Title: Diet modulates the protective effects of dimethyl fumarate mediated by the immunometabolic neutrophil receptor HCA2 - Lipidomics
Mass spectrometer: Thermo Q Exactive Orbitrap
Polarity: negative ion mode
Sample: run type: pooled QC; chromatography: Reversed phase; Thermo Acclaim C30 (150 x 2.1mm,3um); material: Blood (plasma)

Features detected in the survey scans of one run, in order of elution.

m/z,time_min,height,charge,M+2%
1632.1063,9.64,4.4e5,-,-
2500.6911,9.64,4.1e5,1,-
967.5521,9.64,3.2e5,-,-
2530.6728,9.64,3.0e5,1,-
2601.6479,9.64,2.8e5,1,-
2591.6696,9.64,2.4e5,-,-
1711.0991,9.64,2.3e5,1,-
2519.6720,9.64,2.2e5,1,-
1631.1959,9.64,2.0e5,1,-
1598.1328,9.64,1.9e5,-,-
2614.6556,9.64,1.8e5,1,-
2542.6838,9.64,1.7e5,-,-
2544.6803,9.64,1.7e5,1,-
2682.6391,9.64,1.5e5,-,-
1667.1204,9.64,1.5e5,-,-
2509.6757,9.64,1.0e5,-,-
2577.6486,9.70,4.5e5,1,-
1687.1782,9.70,4.4e5,1,61
1862.0698,9.70,3.9e5,1,55
2660.6453,9.70,2.3e5,-,-
2573.6767,9.70,2.2e5,-,-
2553.6572,9.70,2.0e5,-,-
1829.1076,9.70,1.8e5,-,-
2471.7326,9.70,1.8e5,1,-
2567.6805,9.70,1.7e5,1,-
2487.7009,9.70,1.6e5,1,-
750.5464,9.76,7.9e5,1,-
756.5194,9.76,7.1e5,1,-
819.5767,9.76,6.0e5,-,-
1787.1287,9.76,3.3e5,-,-
1805.0983,9.76,3.2e5,1,67
1730.1512,9.76,2.8e5,1,74
1831.1174,9.76,2.4e5,1,-
815.5069,9.76,1.7e5,-,-
1574.1284,9.76,1.6e5,1,-
782.5336,9.82,6.8e5,1,-
736.5510,9.82,5.4e5,-,-
899.5672,9.82,3.8e5,-,-
1625.1562,9.82,3.8e5,1,-
1089.5140,9.82,2.7e5,1,-
